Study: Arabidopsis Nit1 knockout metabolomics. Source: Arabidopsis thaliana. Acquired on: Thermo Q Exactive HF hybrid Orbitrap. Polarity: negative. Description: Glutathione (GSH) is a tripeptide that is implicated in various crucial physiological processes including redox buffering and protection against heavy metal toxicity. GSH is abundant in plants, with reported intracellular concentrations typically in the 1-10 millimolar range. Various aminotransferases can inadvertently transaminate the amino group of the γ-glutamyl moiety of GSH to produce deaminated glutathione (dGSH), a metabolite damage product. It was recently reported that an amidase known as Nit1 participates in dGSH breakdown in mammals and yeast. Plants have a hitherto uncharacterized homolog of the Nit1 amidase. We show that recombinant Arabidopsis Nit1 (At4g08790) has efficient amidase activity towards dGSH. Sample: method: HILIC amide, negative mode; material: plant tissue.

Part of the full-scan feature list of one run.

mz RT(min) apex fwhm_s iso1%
645.2575 5.53 6.8e5 3 33
134.8936 5.53 6.2e5 2 -
457.2081 5.53 6.1e5 4 18
518.1884 5.53 3.5e5 4 13
299.0904 5.53 2.9e5 4 -
95.9512 5.53 2.5e5 3 -
101.0232 5.54 6.4e5 14 -
315.0810 5.55 9.9e5 3 10
140.0091 5.55 9.5e5 3 -
250.0721 5.56 3.3e6 3 14
158.0331 5.56 1.5e6 4 4
100.9324 5.56 8.5e5 11 -
353.0370 5.56 6.6e5 3 -
175.0240 5.56 5.9e5 12 -
613.2373 5.56 5.7e5 2 26
372.1148 5.56 4.8e5 4 9
337.0631 5.56 4.7e5 3 -
221.0664 5.56 4.1e5 3 -
85.0282 5.56 4.1e5 5 -
195.0100 5.56 3.3e5 3 -
113.0232 5.56 3.3e5 4 -
355.1247 5.56 2.7e5 4 -
237.0081 5.56 2.5e5 14 -
267.0722 5.56 2.5e5 3 -
220.0320 5.57 1.8e6 3 -
193.0128 5.57 1.2e6 3 -
116.9274 5.57 1.0e6 4 -
365.1242 5.57 6.9e5 3 18
338.0885 5.57 5.8e5 4 -
225.0239 5.57 5.1e5 4 -
237.0403 5.57 4.5e5 8 -
325.1142 5.57 3.5e5 5 -
147.0289 5.57 3.0e5 12 -
242.0152 5.57 2.9e5 13 -
287.0775 5.57 2.8e5 4 -
387.1665 5.57 2.4e5 7 20
405.1769 5.57 1.9e6 2 21
257.9883 5.57 2.3e5 3 -
212.0747 5.58 3.7e6 100 -
129.0182 5.60 2.0e6 7 7
111.0076 5.60 1.1e6 9 -
112.9868 5.60 9.1e5 15 -
146.9650 5.60 8.1e5 6 -
315.1088 5.60 7.6e5 5 16
378.1044 5.60 6.6e5 4 14
338.1475 5.60 3.3e5 4 20
401.1427 5.60 2.8e5 3 -
162.9390 5.60 2.6e5 6 -
387.1301 5.60 2.6e5 5 20
424.0505 5.60 2.4e5 4 22
461.1669 5.61 2.4e5 7 29
275.1516 5.62 1.4e6 4 17
435.0568 5.62 8.7e5 3 -
339.0929 5.63 2.4e6 4 15
133.0131 5.63 2.2e6 3 -
329.0647 5.63 1.4e6 4 12
293.0880 5.63 9.3e5 4 13
326.1094 5.63 8.2e5 3 15
71.0125 5.63 5.3e5 10 -
85.0282 5.63 4.3e5 8 -
192.0330 5.63 4.0e5 7 -
216.8766 5.63 2.8e5 10 -
87.0075 5.63 2.7e5 12 -
633.1683 5.63 2.7e5 4 -
408.0383 5.63 2.3e5 3 -
99.0075 5.63 1.9e6 6 -
132.8668 5.63 9.6e5 6 -
299.0904 5.63 6.7e5 4 15
112.9844 5.63 3.8e5 15 -
347.0259 5.63 3.7e5 10 23
474.1476 5.63 2.9e5 3 27
489.1520 5.64 2.9e6 2 23
544.1679 5.64 2.5e6 5 28
561.1580 5.64 1.6e6 4 24
214.8796 5.64 8.7e5 7 -
405.1769 5.64 8.5e5 2 17
134.8639 5.64 6.5e5 11 -
534.1391 5.64 6.5e5 4 -
535.1455 5.64 4.2e5 3 -
351.1663 5.64 4.0e5 3 17
136.8621 5.64 2.8e5 10 -
128.9585 5.64 2.3e5 10 -
209.0663 5.65 4.9e5 5 11
471.2086 5.65 4.6e5 3 19
133.0495 5.65 4.4e5 10 -
451.2189 5.65 3.6e5 5 23
91.0024 5.66 1.9e6 5 -
408.0433 5.66 2.3e5 3 -
498.1622 5.67 4.1e5 5 25
241.8988 5.67 3.3e5 9 -
508.0991 5.68 1.6e6 3 20
510.0747 5.68 2.8e5 3 24
464.2785 5.69 1.4e6 3 25
341.1243 5.70 2.3e6 3 19
191.0191 5.70 1.7e6 12 7
407.1099 5.70 1.2e6 2 22
427.1976 5.70 5.8e5 4 29
89.0232 5.70 4.2e5 11 -
595.2044 5.70 2.9e5 3 30
225.1131 5.70 2.5e5 2 -
647.2205 5.70 2.4e5 2 -
208.9854 5.70 2.3e5 13 -
457.2083 5.71 3.0e6 3 26
411.2029 5.71 2.0e6 3 21
473.2030 5.71 1.4e6 3 28
518.1883 5.71 1.1e6 3 26
221.0664 5.71 8.8e5 3 10
101.0232 5.71 6.6e5 3 -
161.0446 5.71 5.6e5 3 -
206.0488 5.71 5.3e5 3 -
344.0268 5.71 3.7e5 3 19
401.1092 5.71 3.4e5 2 15
149.0445 5.71 2.4e5 4 -
306.9623 5.71 1.5e6 2 5
197.8074 5.71 4.5e5 3 -
205.1229 5.71 4.5e5 3 13
267.0723 5.71 3.9e5 4 -
187.8603 5.72 1.3e6 3 -
189.8574 5.72 7.3e5 3 -
534.1831 5.72 6.1e5 3 25
162.8382 5.72 5.2e5 5 -
160.8411 5.72 4.9e5 5 -
195.8103 5.72 3.6e5 4 -
758.4988 5.72 2.4e5 2 30
134.8936 5.73 3.7e5 5 -
756.4833 5.73 2.4e5 2 -
91.0024 5.74 1.8e6 4 -
105.0113 5.74 3.6e6 3 -
424.0376 5.74 1.6e6 3 15
194.9269 5.74 5.8e5 4 -
518.0129 5.74 5.8e5 4 23
105.2620 5.74 5.3e5 3 -
452.0193 5.74 5.2e5 3 -
105.5103 5.74 4.7e5 3 -
74.9886 5.74 4.5e5 3 -
95.9494 5.74 3.3e5 3 -
841.1016 5.75 3.8e6 3 30
105.0136 5.75 1.9e6 3 -
320.9592 5.75 6.6e5 4 -
95.9513 5.75 6.0e5 3 -
223.0285 5.75 5.5e5 2 -
241.0022 5.75 5.1e5 4 -
422.4242 5.75 5.0e5 3 -
105.5125 5.75 3.0e5 3 -
409.7306 5.75 2.8e5 4 -
199.8044 5.75 2.7e5 2 -
74.9900 5.75 2.7e5 4 -
207.0505 5.75 2.6e5 4 -
430.7565 5.75 2.5e5 4 -
105.2644 5.75 2.4e5 3 -
178.0358 5.77 8.6e5 4 -
100.9324 5.77 8.4e5 7 -
656.1481 5.78 3.0e5 3 16
133.0495 5.78 6.4e5 2 -
89.0231 5.78 3.9e5 2 -
623.1626 5.78 3.5e5 2 32
593.1521 5.78 3.2e5 3 -
135.0111 5.79 4.3e5 9 -
195.0288 5.79 2.6e5 5 -
223.0245 5.80 2.8e6 9 -
147.0653 5.80 2.9e5 10 -
833.5197 5.81 1.5e6 2 44
371.1349 5.81 7.2e5 3 18
100.9324 5.81 7.0e5 4 -
831.5050 5.82 2.2e6 2 49
429.1768 5.82 7.6e5 3 20
133.0495 5.82 7.5e5 11 8
256.0196 5.82 4.6e5 9 -
175.0240 5.82 4.3e5 4 -
175.0604 5.82 2.7e5 9 -
267.0723 5.82 2.3e5 4 -
221.0665 5.82 2.3e5 4 -
431.1197 5.82 2.2e6 3 17
385.1143 5.82 1.7e6 3 18
129.0182 5.82 1.4e6 2 -
112.9868 5.82 6.2e5 10 6
448.1100 5.82 5.3e5 3 20
534.1833 5.82 2.3e5 3 36
487.1250 5.83 9.1e5 3 26
473.2031 5.83 5.4e5 3 22
221.1180 5.83 3.9e5 3 18
89.0231 5.84 5.3e5 3 -
544.1678 5.85 3.4e6 3 26
561.1580 5.85 2.1e6 2 26
534.1389 5.85 7.6e5 2 -
94.9795 5.85 4.2e5 2 -
224.0278 5.85 3.0e5 9 -
129.0182 5.86 1.6e6 4 6
132.8667 5.86 7.4e5 4 -
187.8604 5.86 6.8e5 4 -
214.8796 5.86 5.6e5 4 -
189.8574 5.86 4.3e5 4 -
594.1510 5.86 3.5e5 2 -
185.0310 5.86 1.4e6 9 6
310.0935 5.86 1.1e6 3 16
228.0372 5.86 1.1e6 9 7
89.0232 5.86 5.9e5 3 -
287.0081 5.86 5.1e5 3 -
134.8639 5.86 5.0e5 10 -
197.8074 5.86 4.1e5 4 -
